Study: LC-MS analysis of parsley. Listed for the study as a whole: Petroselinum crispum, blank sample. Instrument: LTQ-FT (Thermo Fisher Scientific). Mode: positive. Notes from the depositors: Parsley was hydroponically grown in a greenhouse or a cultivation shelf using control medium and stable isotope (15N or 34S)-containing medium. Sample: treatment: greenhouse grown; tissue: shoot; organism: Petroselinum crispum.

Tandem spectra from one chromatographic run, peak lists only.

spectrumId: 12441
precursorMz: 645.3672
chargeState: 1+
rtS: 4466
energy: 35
# Mass|I(rel)
223.1312|0.160
327.1351|0.240
333.0640|0.139
334.6969|0.108
379.2598|0.124
431.2107|0.129
439.2469|0.184
557.3597|0.141
559.2187|0.119
569.2902|0.136
583.4189|0.152
585.1756|0.111
613.7183|0.145
627.4400|1.000

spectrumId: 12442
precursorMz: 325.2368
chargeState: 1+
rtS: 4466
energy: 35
# Mass|I(rel)
121.0721|0.036
123.0316|0.023
135.0858|0.063
149.0962|0.051
159.1145|0.027
205.2157|0.052
215.2125|0.358
233.1434|1.000
235.0539|0.065
251.2517|0.071
268.1743|0.335
269.2236|0.518
289.3093|0.026
307.1889|0.253

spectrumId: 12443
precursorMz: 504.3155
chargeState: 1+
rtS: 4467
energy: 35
# Mass|I(rel)
251.0850|0.044
277.1666|0.047
282.9500|0.092
301.0247|1.000
307.3593|0.072
325.1345|0.063
326.2269|0.142
366.1892|0.056
417.1844|0.060
431.4353|0.076
463.4825|0.044
470.2094|0.079
473.0207|0.093
488.4125|0.072

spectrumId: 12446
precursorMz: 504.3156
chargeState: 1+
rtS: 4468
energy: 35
# Mass|I(rel)
234.1312|0.062
253.1089|0.049
299.2505|0.091
301.0545|1.000
325.2625|0.132
326.2468|0.077
349.2676|0.050
387.4601|0.048
425.3955|0.047
447.1316|0.058
459.1523|0.059
470.1435|0.078
487.3520|0.330
488.4045|0.058

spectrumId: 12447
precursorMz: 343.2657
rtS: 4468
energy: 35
# Mass|I(rel)
297.1916|0.033
307.1877|0.037
325.1854|1.000

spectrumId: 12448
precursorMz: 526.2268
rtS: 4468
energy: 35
# Mass|I(rel)
222.2658|0.123
264.8611|0.089
284.2911|0.112
377.3344|0.091
396.3821|0.146
412.1902|0.179
422.3235|0.094
438.4805|0.088
462.3743|0.181
466.4379|0.131
480.9205|0.218
504.3511|0.107
508.1645|1.000
509.6123|0.147

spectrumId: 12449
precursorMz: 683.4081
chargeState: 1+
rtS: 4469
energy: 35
# Mass|I(rel)
209.0840|0.729
221.9163|0.459
253.0701|0.488
265.0735|0.549
301.1000|0.433
325.0447|0.591
368.2902|0.844
384.8262|0.560
413.4735|0.395
477.3480|0.535
551.2512|0.406
646.8643|1.000
647.9534|0.894
665.3236|0.704

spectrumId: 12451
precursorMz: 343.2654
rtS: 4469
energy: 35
# Mass|I(rel)
297.2072|0.027
307.3157|0.042
325.2375|1.000

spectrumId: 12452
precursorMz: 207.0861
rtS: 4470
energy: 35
# Mass|I(rel)
88.9118|0.180
111.0571|0.138
128.9435|0.411
133.0352|0.372
145.0619|0.288
146.8761|0.244
149.0148|0.055
151.0593|0.883
161.0005|0.048
165.0039|0.050
176.0293|0.287
177.0812|0.091
179.0565|0.111
188.9479|1.000

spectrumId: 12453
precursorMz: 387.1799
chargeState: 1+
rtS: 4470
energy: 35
# Mass|I(rel)
119.0943|0.216
127.1025|0.256
145.1185|0.187
165.0151|0.206
197.1577|0.122
254.9923|0.193
262.9739|0.517
265.0551|0.426
281.0626|0.832
313.1689|0.131
327.1128|0.162
355.2699|0.438
358.9526|0.100
369.2083|1.000

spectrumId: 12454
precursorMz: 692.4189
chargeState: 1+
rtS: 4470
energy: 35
# Mass|I(rel)
385.1566|0.023
463.3737|0.449
495.4193|0.333
589.3582|0.028
599.0297|0.024
605.0624|0.028
607.4312|0.279
621.2417|0.076
627.2296|0.048
634.5445|0.022
639.2690|1.000
640.1090|0.024
656.7677|0.029
670.1170|0.032

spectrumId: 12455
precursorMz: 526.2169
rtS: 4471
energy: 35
# Mass|I(rel)
265.2144|0.453
295.2697|0.238
322.2810|0.316
325.7253|0.278
374.4350|0.515
438.2558|0.243
440.2445|0.400
468.4491|0.350
470.1346|0.335
483.8287|0.261
507.6039|1.000
508.6136|0.658
509.3181|0.308
516.4417|0.597

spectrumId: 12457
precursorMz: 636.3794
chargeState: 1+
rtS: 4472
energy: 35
# Mass|I(rel)
190.9917|0.654
207.0055|0.418
219.0687|0.525
234.9405|0.685
250.9884|1.000
263.1512|0.569
278.9186|0.487
294.8521|0.245
323.0287|0.667
367.0193|0.626
411.0007|0.389
412.9467|0.264
600.4177|0.579
601.0604|0.366

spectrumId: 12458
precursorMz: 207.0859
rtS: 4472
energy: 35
# Mass|I(rel)
68.9867|0.095
89.0215|0.150
111.0612|0.108
128.9840|0.372
132.9492|0.460
145.0767|0.236
146.8590|0.259
151.0511|0.924
165.0116|0.061
176.0084|0.235
177.1291|0.065
179.0393|0.091
188.9968|1.000
198.1753|0.067

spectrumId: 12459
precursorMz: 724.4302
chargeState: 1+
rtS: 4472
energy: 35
# Mass|I(rel)
235.0382|0.490
251.2278|0.493
263.0609|0.877
278.9200|1.000
322.9314|0.327
367.1108|0.567
454.7186|0.404
576.8235|0.492
634.1131|0.503
642.7317|0.532
657.5289|0.778
688.5637|0.524
706.0213|0.773
706.6360|0.403

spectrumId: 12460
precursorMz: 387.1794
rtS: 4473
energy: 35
# Mass|I(rel)
118.9899|0.174
127.0792|0.497
136.9928|0.148
195.0362|0.100
225.1573|0.091
233.0013|0.245
245.0934|0.157
255.1594|0.267
263.0317|0.374
265.1964|0.089
281.0635|0.797
350.9335|0.164
369.0392|1.000
370.1402|0.135

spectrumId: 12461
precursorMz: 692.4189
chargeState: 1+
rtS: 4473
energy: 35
# Mass|I(rel)
252.9921|0.025
445.4482|0.048
463.3753|0.304
491.0867|0.035
495.3177|0.261
506.4785|0.021
529.7070|0.025
531.0438|0.025
607.3100|0.208
639.2599|1.000
657.0510|0.040
674.1920|0.063

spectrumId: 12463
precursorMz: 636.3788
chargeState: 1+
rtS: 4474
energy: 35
# Mass|I(rel)
190.8983|0.465
207.0345|0.584
219.0262|0.341
234.9718|0.692
251.0921|0.857
263.0599|0.707
278.9785|0.388
294.9177|0.239
323.0549|0.648
338.8683|0.233
367.1576|0.481
410.9497|0.261
599.9191|0.238
600.9501|1.000

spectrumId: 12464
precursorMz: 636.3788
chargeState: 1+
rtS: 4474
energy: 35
# Mass|I(rel)
208.0370|0.330
219.1342|0.241
220.1162|0.231
235.0443|0.480
236.0103|0.229
250.9664|0.548
252.1000|0.304
278.7990|0.219
301.1941|0.617
323.0247|0.476
367.3315|0.273
368.2426|0.237
505.0536|0.554
601.8370|1.000

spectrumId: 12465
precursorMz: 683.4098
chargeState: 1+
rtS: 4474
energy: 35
# Mass|I(rel)
209.0541|0.355
220.9369|0.416
234.9649|0.337
236.0861|0.427
253.0851|0.328
301.1217|0.444
302.2969|0.485
303.1724|0.272
324.8250|0.268
411.0449|0.333
420.9686|0.275
549.7349|0.455
551.1419|1.000
665.3420|0.875

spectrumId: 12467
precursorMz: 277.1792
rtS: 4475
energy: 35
# Mass|I(rel)
235.0871|1.000

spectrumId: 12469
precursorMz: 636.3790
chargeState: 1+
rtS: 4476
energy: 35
# Mass|I(rel)
190.9823|0.525
207.1120|0.483
219.0958|0.466
251.0529|0.696
252.0415|0.870
264.1032|0.494
278.8225|0.423
301.0557|0.907
322.8887|1.000
323.9362|0.762
367.1091|0.431
368.1232|0.600
601.3770|0.808
602.1312|0.849

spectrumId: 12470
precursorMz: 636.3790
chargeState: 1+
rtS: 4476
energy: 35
# Mass|I(rel)
191.0138|0.384
209.1017|0.408
234.8854|0.583
237.1581|0.474
250.8775|0.345
252.2503|0.441
322.9172|0.727
323.9384|0.339
325.0464|0.472
367.2131|0.330
369.0632|0.614
602.4319|0.828
603.0770|1.000
620.6744|0.390

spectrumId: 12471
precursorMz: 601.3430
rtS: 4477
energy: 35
# Mass|I(rel)
197.0951|0.151
222.1579|0.153
235.0218|0.141
281.1451|0.159
297.1082|0.164
327.3503|0.156
366.1764|0.166
388.6562|0.153
419.3201|0.171
450.0323|0.262
471.3065|0.249
508.6745|0.204
541.5002|0.175
583.3097|1.000

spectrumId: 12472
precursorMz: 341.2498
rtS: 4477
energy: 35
# Mass|I(rel)
121.0479|0.021
135.0401|0.045
146.9625|0.021
217.1185|0.025
247.2883|0.045
305.2626|0.036
323.2235|1.000

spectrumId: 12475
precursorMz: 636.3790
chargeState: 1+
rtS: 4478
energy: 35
# Mass|I(rel)
191.0815|0.438
221.0859|0.372
235.0047|0.487
250.9954|0.464
253.1084|0.561
265.1948|0.408
279.0083|0.268
323.0303|0.713
324.0338|0.466
324.9696|0.470
366.7704|0.263
367.8296|0.283
412.9518|0.378
603.0333|1.000

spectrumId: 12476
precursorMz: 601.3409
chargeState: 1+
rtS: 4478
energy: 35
# Mass|I(rel)
283.0799|0.222
333.7261|0.157
375.1690|0.177
387.3633|0.252
409.3182|0.178
417.3339|0.198
455.2829|0.252
513.1526|0.185
523.2820|0.179
527.1157|0.308
538.0006|0.152
547.3879|0.211
557.4432|0.321
583.2034|1.000

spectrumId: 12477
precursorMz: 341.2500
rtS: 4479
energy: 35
# Mass|I(rel)
109.0305|0.028
120.9883|0.030
135.0268|0.024
146.9780|0.027
149.1539|0.026
217.1065|0.022
247.2935|0.061
305.2417|0.036
323.1893|1.000

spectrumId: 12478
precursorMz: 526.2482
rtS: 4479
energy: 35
# Mass|I(rel)
169.0911|0.189
207.0519|0.181
309.9867|0.198
350.8630|0.201
354.2025|0.177
362.2729|0.214
412.2694|0.236
445.3026|0.284
452.3145|0.667
473.2230|0.256
482.3271|0.208
490.0525|0.263
508.3224|1.000
509.3063|0.907

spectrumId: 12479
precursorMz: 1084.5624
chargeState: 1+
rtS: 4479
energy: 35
# Mass|I(rel)
597.4612|0.038
690.2917|0.022
757.4377|0.054
775.4969|0.345
793.4305|0.363
847.5170|0.057
886.1863|0.021
904.3711|0.067
922.3217|1.000
937.4062|0.025
955.3103|0.256
1009.2349|0.065

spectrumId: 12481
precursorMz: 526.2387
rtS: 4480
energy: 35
# Mass|I(rel)
194.0209|0.395
235.9718|0.275
309.9421|0.273
316.2595|0.486
394.1716|0.384
438.3144|0.288
440.1157|0.801
463.2256|0.465
468.4116|0.689
475.0567|0.297
480.3772|0.676
498.7060|0.340
507.8478|0.829
508.6911|1.000

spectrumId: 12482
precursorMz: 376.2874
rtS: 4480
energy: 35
# Mass|I(rel)
112.9604|0.146
155.0478|0.098
156.9556|0.130
169.0953|0.116
221.1725|0.148
223.1394|0.111
242.1613|0.121
281.2569|0.171
322.3835|0.114
330.0454|0.325
340.9263|0.365
345.1638|0.387
358.1476|1.000
359.3455|0.597

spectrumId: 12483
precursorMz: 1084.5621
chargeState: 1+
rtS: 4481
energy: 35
# Mass|I(rel)
597.3466|0.048
690.2023|0.037
757.5734|0.057
775.3660|0.335
793.3333|0.296
847.4863|0.029
904.4285|0.095
922.3060|1.000
937.1896|0.024
955.4220|0.219
1009.4907|0.048

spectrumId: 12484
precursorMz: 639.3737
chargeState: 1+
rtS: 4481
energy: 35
# Mass|I(rel)
235.9721|0.106
253.0196|0.106
254.0325|0.123
267.0912|0.114
325.0560|0.106
339.2521|0.198
395.4421|0.129
421.2954|0.194
495.4052|0.180
589.3243|0.106
595.4688|0.107
603.5501|0.422
607.3547|1.000
621.2625|0.295

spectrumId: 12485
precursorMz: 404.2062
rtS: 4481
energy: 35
# Mass|I(rel)
135.1058|0.157
174.0216|0.112
199.1137|0.120
222.0061|0.125
272.2845|0.159
276.2935|0.138
312.3177|0.229
330.2035|0.200
341.1154|0.311
357.8841|0.200
363.4090|0.125
369.1723|0.345
373.0867|0.126
387.2489|1.000

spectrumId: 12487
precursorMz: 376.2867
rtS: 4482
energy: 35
# Mass|I(rel)
123.0198|0.077
151.1204|0.114
213.2269|0.103
244.2863|0.069
255.3195|0.173
288.1018|0.080
313.2344|0.111
316.2243|0.112
334.3489|0.144
340.1364|0.112
341.2144|0.161
349.0757|0.097
358.2778|1.000
359.0590|0.419

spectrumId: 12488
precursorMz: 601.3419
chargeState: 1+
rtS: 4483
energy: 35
# Mass|I(rel)
356.9381|0.300
380.7892|0.351
411.2942|0.284
419.3107|0.467
424.9891|0.295
449.2499|0.922
467.3307|0.445
488.2700|0.290
491.4221|0.276
556.2458|0.495
567.2979|0.300
574.3849|0.311
583.7452|0.714
584.5876|1.000

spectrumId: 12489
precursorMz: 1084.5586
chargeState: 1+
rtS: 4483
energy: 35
# Mass|I(rel)
598.6740|0.026
758.7303|0.064
775.2495|0.113
776.4340|0.311
793.4694|0.070
794.4447|0.259
848.4591|0.027
905.3876|0.074
922.4507|0.216
923.4606|1.000
938.4109|0.051
955.7938|0.065
956.4591|0.190
1010.5288|0.048

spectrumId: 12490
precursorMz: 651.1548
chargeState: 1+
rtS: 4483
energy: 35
# Mass|I(rel)
271.0815|0.833
272.1272|1.000
404.1604|0.028
433.1085|0.032
437.9612|0.021
476.1999|0.021
519.1831|0.265
520.1953|0.892
566.1719|0.083
594.5508|0.023
608.3697|0.031
633.4002|0.079

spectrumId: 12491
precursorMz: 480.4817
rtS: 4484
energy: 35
# Mass|I(rel)
251.1514|0.309
319.1998|0.558
346.2669|0.583
365.2324|0.346
407.1780|0.550
413.2523|0.438
416.2744|0.801
418.2675|0.416
423.2531|0.298
433.7175|0.317
444.2018|0.402
452.2092|0.517
462.1459|1.000
463.3136|0.986

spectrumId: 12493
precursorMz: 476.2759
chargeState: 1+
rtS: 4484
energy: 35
# Mass|I(rel)
242.9589|0.021
261.1490|0.045
270.9953|0.078
272.1214|0.178
335.2817|0.730
415.2022|0.092
441.1913|0.030
458.2373|1.000

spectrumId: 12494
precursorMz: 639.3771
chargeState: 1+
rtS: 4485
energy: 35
# Mass|I(rel)
221.1038|0.218
237.0884|0.167
253.0268|0.313
263.0080|0.153
265.1595|0.301
322.8898|0.255
323.9359|0.202
369.2275|0.210
395.3024|0.250
421.1915|0.248
589.2789|0.170
603.7076|0.906
607.2625|1.000
621.2305|0.352

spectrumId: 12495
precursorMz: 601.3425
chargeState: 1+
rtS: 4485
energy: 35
# Mass|I(rel)
202.8104|0.509
282.2978|0.418
423.3511|0.495
449.6995|0.406
461.0524|0.961
468.4656|0.448
486.5129|0.451
524.9440|0.485
539.3035|0.663
556.0992|0.833
558.6990|0.571
567.0224|0.882
584.2469|0.515
585.2454|1.000

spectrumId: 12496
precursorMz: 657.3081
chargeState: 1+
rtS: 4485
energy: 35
# Mass|I(rel)
253.0106|0.231
293.0660|0.113
395.3270|0.204
398.1776|0.168
402.2430|0.118
411.4432|0.113
423.1666|0.111
539.1415|0.220
551.0858|0.182
565.2728|0.397
566.3415|0.138
607.0300|0.145
613.6260|0.144
639.1260|1.000

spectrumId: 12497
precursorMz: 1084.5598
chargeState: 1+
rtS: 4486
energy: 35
# Mass|I(rel)
758.4717|0.073
774.7814|0.024
775.5465|0.110
776.4634|0.204
793.5469|0.110
794.5107|0.103
848.5323|0.043
905.4545|0.069
922.4871|0.206
923.3646|1.000
938.2261|0.059
955.5098|0.058
956.4476|0.216
1010.3448|0.031

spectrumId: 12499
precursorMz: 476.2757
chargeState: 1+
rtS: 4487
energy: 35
# Mass|I(rel)
243.2578|0.031
261.1568|0.048
271.0747|0.042
272.1515|0.110
335.2925|0.933
415.2983|0.097
458.1954|1.000

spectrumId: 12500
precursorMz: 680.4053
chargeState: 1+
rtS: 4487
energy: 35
# Mass|I(rel)
206.9832|0.678
218.9933|0.611
234.9585|0.787
251.0264|1.000
263.0016|0.590
278.9187|0.625
323.0077|0.567
365.0475|0.196
367.1316|0.493
454.6974|0.208
603.1193|0.254
633.3898|0.204
644.0901|0.236
644.9583|0.626

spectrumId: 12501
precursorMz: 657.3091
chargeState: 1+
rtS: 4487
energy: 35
# Mass|I(rel)
339.2347|0.341
401.4573|0.264
472.8651|0.591
483.4199|0.459
493.0459|0.287
498.1096|0.333
549.2841|0.290
557.3344|0.272
569.2919|0.480
576.0461|0.484
597.2962|0.406
625.0619|1.000
639.4732|0.904
647.6722|0.307

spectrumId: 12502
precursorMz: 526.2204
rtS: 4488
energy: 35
# Mass|I(rel)
298.2058|0.386
307.3114|0.261
408.1417|0.261
437.2690|0.354
444.9432|0.384
448.4447|0.237
466.3400|0.310
467.0875|0.563
479.9808|0.255
481.0314|0.431
491.3836|0.367
507.6800|1.000
508.5882|0.487
509.3165|0.413

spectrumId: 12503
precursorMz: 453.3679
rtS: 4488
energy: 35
# Mass|I(rel)
208.1132|0.097
210.1376|0.893
226.1664|0.253
227.2876|0.307
244.1892|0.133
393.3531|0.024
395.2727|0.038
417.4690|0.219
418.4688|0.124
435.3385|1.000
436.4058|0.191

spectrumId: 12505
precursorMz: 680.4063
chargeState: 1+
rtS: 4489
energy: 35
# Mass|I(rel)
191.0532|0.185
207.1230|0.390
219.0779|0.489
234.9332|0.492
251.1516|0.506
263.0620|0.535
278.7406|0.357
301.0256|0.208
322.9637|0.491
367.1148|1.000
382.9190|0.229
411.0215|0.458
645.0029|0.676
662.0805|0.355

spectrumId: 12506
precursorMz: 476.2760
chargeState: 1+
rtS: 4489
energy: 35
# Mass|I(rel)
270.9888|0.043
272.2408|0.028
273.1577|0.039
335.2655|0.058
336.3004|0.596
389.2506|0.022
416.0569|0.064
417.0486|0.021
441.3183|0.023
459.1975|1.000

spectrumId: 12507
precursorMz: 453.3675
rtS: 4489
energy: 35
# Mass|I(rel)
180.0994|0.027
208.1189|0.114
210.2539|0.819
226.0857|0.206
227.2165|0.348
244.0931|0.199
393.2286|0.040
417.4321|0.166
418.4889|0.052
435.3347|1.000
436.3149|0.197

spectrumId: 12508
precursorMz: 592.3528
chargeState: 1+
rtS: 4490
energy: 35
# Mass|I(rel)
191.0901|0.437
207.0425|0.260
219.0791|0.300
234.9734|0.636
251.0751|0.481
262.9834|0.310
278.9466|0.233
295.0803|0.228
307.1472|0.184
323.1362|0.639
366.9385|0.469
412.8317|0.286
556.3702|0.709
557.1238|1.000

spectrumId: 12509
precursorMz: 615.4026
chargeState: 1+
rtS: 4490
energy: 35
# Mass|I(rel)
221.2258|0.135
236.9518|0.046
267.2414|0.057
275.2549|0.042
337.3880|0.041
389.2708|0.072
491.3654|0.039
505.3903|0.055
509.4197|0.158
523.4359|1.000
541.2770|0.084
557.1802|0.064
579.5023|0.141
597.3597|0.726

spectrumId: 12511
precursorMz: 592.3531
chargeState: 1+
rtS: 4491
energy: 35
# Mass|I(rel)
191.0180|0.286
206.9760|0.265
218.9916|0.216
234.9292|0.474
251.0481|0.516
263.1541|0.243
279.0175|0.224
295.0327|0.258
306.9877|0.135
322.9748|0.688
366.9938|0.316
394.8047|0.194
412.4905|0.132
556.8206|1.000

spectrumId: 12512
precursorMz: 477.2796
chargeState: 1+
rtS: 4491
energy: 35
# Mass|I(rel)
262.2632|0.031
271.1060|0.044
336.3026|0.864
416.0664|0.107
458.7079|0.187
459.3342|1.000

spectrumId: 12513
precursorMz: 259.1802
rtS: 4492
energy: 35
# Mass|I(rel)
143.9799|1.000
160.9797|0.615
203.0888|0.030
241.0174|0.033
242.2093|0.357

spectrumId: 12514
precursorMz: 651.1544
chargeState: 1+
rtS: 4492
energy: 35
# Mass|I(rel)
271.0160|0.987
272.1646|0.987
402.8370|0.028
404.3292|0.031
433.3532|0.050
434.1711|0.109
476.1041|0.059
518.4881|0.036
519.2078|0.326
520.2388|1.000
566.1628|0.117
593.4709|0.031
627.0982|0.035
633.8951|0.036

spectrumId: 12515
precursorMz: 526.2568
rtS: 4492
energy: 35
# Mass|I(rel)
219.0707|0.396
297.2897|0.300
337.0623|0.201
344.7784|0.243
365.0502|0.178
394.1381|0.346
412.4833|0.301
463.3704|0.462
466.5431|0.255
468.3533|0.419
479.7474|0.176
488.5933|0.274
507.7304|1.000
508.4472|0.437

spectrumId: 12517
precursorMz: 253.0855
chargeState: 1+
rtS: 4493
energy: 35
# Mass|I(rel)
103.0412|0.028
129.0196|0.089
151.0124|1.000
151.9061|0.041
167.0560|0.034
169.0033|0.028
179.1366|0.022
182.9867|0.024
197.0715|0.069
207.1577|0.021
225.1202|0.078
234.8350|0.083
238.0647|0.169
239.1036|0.022

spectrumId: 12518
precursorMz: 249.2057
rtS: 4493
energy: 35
# Mass|I(rel)
100.9923|0.078
114.8411|0.461
116.8576|0.187
165.0248|0.021
173.0377|1.000
174.8358|0.115
193.1417|0.030
221.2327|0.020
231.0493|0.201
234.0457|0.032

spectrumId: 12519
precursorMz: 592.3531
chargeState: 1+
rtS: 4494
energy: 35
# Mass|I(rel)
190.9934|0.425
207.0283|0.294
219.0281|0.314
235.0687|0.370
235.9102|0.422
251.0399|0.432
263.0027|0.318
263.9913|0.356
278.9193|0.324
322.9702|0.459
323.9814|0.534
368.0808|0.479
557.2672|0.403
558.0295|1.000

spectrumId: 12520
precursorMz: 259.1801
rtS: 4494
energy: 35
# Mass|I(rel)
143.9981|1.000
161.0157|0.600
203.0364|0.051
227.0682|0.040
241.1115|0.049
242.1514|0.371

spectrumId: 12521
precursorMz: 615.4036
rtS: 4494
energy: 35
# Mass|I(rel)
221.1931|0.124
286.9513|0.046
385.3251|0.077
387.2726|0.043
389.2878|0.050
429.3063|0.049
457.3624|0.047
505.6097|0.069
509.4235|0.171
523.3964|1.000
541.4026|0.061
557.4532|0.085
579.4247|0.131
597.3763|0.840

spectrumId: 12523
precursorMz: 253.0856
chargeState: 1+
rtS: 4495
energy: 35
# Mass|I(rel)
102.9639|0.034
129.0007|0.100
150.9740|1.000
151.9485|0.056
167.0549|0.030
168.9504|0.031
179.0553|0.062
185.1630|0.046
197.1994|0.077
216.9951|0.035
225.1861|0.106
234.9767|0.074
238.0001|0.221
239.1371|0.049

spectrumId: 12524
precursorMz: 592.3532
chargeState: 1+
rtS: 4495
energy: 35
# Mass|I(rel)
190.9747|0.378
206.9603|0.161
220.0417|0.173
234.9258|0.261
236.0349|0.165
250.9565|0.247
252.1353|0.394
264.1414|0.158
294.9691|0.172
295.9230|0.161
323.0651|0.340
323.9794|0.346
368.1562|0.188
557.8052|1.000

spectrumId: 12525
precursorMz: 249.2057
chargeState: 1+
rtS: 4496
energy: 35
# Mass|I(rel)
100.9127|0.037
114.9309|0.287
172.9861|1.000
174.8471|0.104
190.9975|0.033
193.0004|0.032
207.0674|0.023
230.9701|0.143
234.0374|0.021

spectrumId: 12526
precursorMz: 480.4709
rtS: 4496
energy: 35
# Mass|I(rel)
221.2169|0.112
331.3632|0.186
337.3255|0.126
342.1639|0.115
346.1355|0.159
350.2240|0.132
377.1035|0.099
406.8228|0.167
422.2338|0.124
423.1402|0.407
436.3407|0.098
448.3677|0.109
462.3913|1.000
463.3786|0.377

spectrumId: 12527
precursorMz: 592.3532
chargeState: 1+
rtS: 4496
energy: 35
# Mass|I(rel)
220.9833|0.171
234.8705|0.278
237.0611|0.180
252.2911|0.148
253.0813|0.186
296.1716|0.147
322.9738|0.295
323.8536|0.213
325.0368|0.281
366.8461|0.237
369.1231|0.214
414.8909|0.244
487.1725|0.178
558.8614|1.000

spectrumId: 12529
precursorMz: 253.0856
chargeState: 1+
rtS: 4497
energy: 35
# Mass|I(rel)
128.9712|0.071
151.0158|1.000
152.0614|0.390
162.0779|0.063
176.0457|0.087
200.1313|0.039
206.0679|0.082
208.1144|0.046
210.0439|0.124
225.1099|0.048
226.1435|0.122
236.1045|0.213
238.1378|0.113
239.1151|0.118

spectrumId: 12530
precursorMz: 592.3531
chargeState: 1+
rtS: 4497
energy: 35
# Mass|I(rel)
190.9399|0.220
208.9771|0.291
221.0240|0.312
234.8734|0.250
236.9525|0.225
253.0177|0.471
279.0417|0.202
297.0665|0.203
322.7695|0.385
324.1232|0.214
325.1683|0.354
366.9463|0.194
558.0994|0.250
559.0070|1.000

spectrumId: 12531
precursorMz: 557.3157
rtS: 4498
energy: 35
# Mass|I(rel)
207.1757|0.341
228.0774|0.316
255.1363|0.509
295.2620|0.345
388.3088|0.314
427.1774|0.743
476.9424|0.402
503.2035|0.355
511.1371|0.362
521.1854|0.414
529.0616|0.433
538.9870|1.000
539.8282|0.324
540.4379|0.364

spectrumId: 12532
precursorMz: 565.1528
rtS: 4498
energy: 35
# Mass|I(rel)
271.0220|1.000
403.1655|0.042
433.1652|0.473
547.1771|0.047

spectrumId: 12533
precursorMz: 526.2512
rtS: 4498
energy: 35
# Mass|I(rel)
214.9388|0.139
292.8863|0.195
358.3218|0.147
365.3660|0.210
431.3965|0.134
439.9634|0.248
464.1375|0.131
468.3525|0.152
469.3412|0.151
480.3390|0.129
489.9005|0.208
506.3307|0.267
508.3972|1.000
509.3931|0.457

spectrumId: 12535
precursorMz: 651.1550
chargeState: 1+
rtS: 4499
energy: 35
# Mass|I(rel)
271.0494|1.000
433.0000|0.041
475.2561|0.035
519.0588|0.561
565.0862|0.044

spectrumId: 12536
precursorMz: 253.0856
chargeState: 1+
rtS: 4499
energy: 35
# Mass|I(rel)
128.9627|0.092
150.9601|1.000
152.0404|0.467
162.0750|0.075
176.0179|0.118
198.2393|0.056
206.0379|0.127
208.1226|0.086
210.1462|0.136
218.0068|0.089
225.1414|0.082
226.1264|0.099
236.0555|0.266
239.1999|0.171

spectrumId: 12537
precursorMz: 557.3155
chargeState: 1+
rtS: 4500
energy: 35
# Mass|I(rel)
311.2723|0.430
327.3286|0.349
337.2688|0.376
345.2535|0.496
367.2296|0.410
369.4422|0.374
373.3820|0.385
389.2259|0.423
425.3052|0.345
451.2259|0.382
497.3063|0.457
527.3948|0.406
538.6862|0.523
539.3688|1.000

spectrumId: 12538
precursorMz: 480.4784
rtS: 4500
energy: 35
# Mass|I(rel)
184.1041|0.252
272.7485|0.045
291.2599|0.050
321.1676|0.078
349.1877|0.054
364.1278|0.091
402.4066|0.045
416.1498|0.057
421.1189|0.106
448.3361|0.088
462.3116|1.000
463.3914|0.114
465.3897|0.095
466.4895|0.104

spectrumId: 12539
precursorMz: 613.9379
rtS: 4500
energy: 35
# Mass|I(rel)
255.1326|0.373
351.3849|0.301
397.4467|0.321
497.9068|0.307
499.1720|1.000
525.0447|0.465
539.2945|0.448
553.1921|0.587
556.5042|0.265
569.2036|0.514
581.1449|0.711
595.3484|0.567
596.3566|0.623
597.3138|0.329

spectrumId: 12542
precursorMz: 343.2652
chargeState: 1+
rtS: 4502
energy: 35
# Mass|I(rel)
307.3055|0.039
325.1909|1.000

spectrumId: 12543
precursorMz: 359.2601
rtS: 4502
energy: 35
# Mass|I(rel)
122.9758|0.036
134.9325|0.061
196.2507|0.037
247.2759|0.052
271.2033|0.038
272.1251|0.033
285.0396|0.046
297.2349|0.065
298.7114|0.296
300.2996|0.081
312.9342|0.147
323.3481|0.067
341.2104|1.000
342.2154|0.053

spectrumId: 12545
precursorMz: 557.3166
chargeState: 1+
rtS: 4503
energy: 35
# Mass|I(rel)
209.1231|0.398
298.3411|0.366
309.2027|0.397
411.1393|0.365
413.2167|0.385
428.3305|0.505
469.9807|0.490
497.6625|0.365
509.0814|0.512
524.5864|0.387
526.2573|0.422
539.6877|0.351
540.6901|1.000
549.3817|0.404

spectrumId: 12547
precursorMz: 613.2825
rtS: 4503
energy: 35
# Mass|I(rel)
281.2626|0.287
329.2880|0.242
369.2360|0.274
411.3693|0.326
436.1108|0.230
465.0950|0.240
469.3624|0.347
481.4188|0.228
525.1746|0.227
539.3678|0.385
553.4138|0.384
569.3112|0.250
577.3278|0.222
595.3721|1.000

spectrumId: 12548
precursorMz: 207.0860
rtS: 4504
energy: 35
# Mass|I(rel)
68.9188|0.047
88.9804|0.152
111.0321|0.074
128.9601|0.287
133.0038|0.351
145.0337|0.179
146.8270|0.203
151.0453|0.628
163.0806|0.038
164.9305|0.038
176.1005|0.169
177.1092|0.057
179.1121|0.054
189.0889|1.000

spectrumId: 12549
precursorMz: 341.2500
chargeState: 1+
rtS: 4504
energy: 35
# Mass|I(rel)
307.1387|0.052
325.1875|1.000

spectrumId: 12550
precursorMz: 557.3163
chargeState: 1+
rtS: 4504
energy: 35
# Mass|I(rel)
209.2268|0.194
253.2600|0.305
261.0969|0.193
333.2014|0.202
334.0304|0.251
335.2263|0.337
426.2065|0.192
462.6728|0.310
472.8077|0.202
495.2314|0.337
512.1093|0.299
539.7084|0.727
540.8032|1.000
548.9843|0.324

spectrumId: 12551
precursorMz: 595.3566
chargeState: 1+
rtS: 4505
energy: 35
# Mass|I(rel)
221.1240|0.130
235.9229|0.121
252.1329|0.109
253.0153|0.202
296.9324|0.122
301.1927|0.746
325.1678|0.260
326.3273|0.124
368.0745|0.123
415.8586|0.121
433.2224|0.140
462.9010|0.306
559.6929|1.000
577.2931|0.161

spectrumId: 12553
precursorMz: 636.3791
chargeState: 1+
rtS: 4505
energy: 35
# Mass|I(rel)
191.0233|0.410
207.0148|0.325
219.0141|0.409
234.9937|1.000
250.9317|0.737
263.0050|0.448
279.0467|0.389
322.8791|0.958
338.8375|0.211
366.9774|0.599
394.8360|0.204
411.1987|0.167
412.9137|0.254
600.8154|0.945

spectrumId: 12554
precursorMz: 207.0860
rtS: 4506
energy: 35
# Mass|I(rel)
68.8922|0.053
88.9867|0.125
110.9333|0.082
129.0182|0.270
133.0822|0.363
145.0189|0.248
147.0038|0.206
150.9951|0.709
163.0081|0.042
176.1767|0.128
177.0121|0.052
179.1078|0.078
189.1183|1.000
192.0518|0.056

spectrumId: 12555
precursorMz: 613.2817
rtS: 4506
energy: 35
# Mass|I(rel)
325.2324|0.388
351.1429|0.778
369.1019|0.401
399.2117|0.369
485.2328|0.449
496.8911|0.562
526.8422|0.380
539.4791|0.400
553.7004|0.790
555.2156|0.377
568.9922|0.297
571.5862|0.751
581.3168|0.304
595.1569|1.000
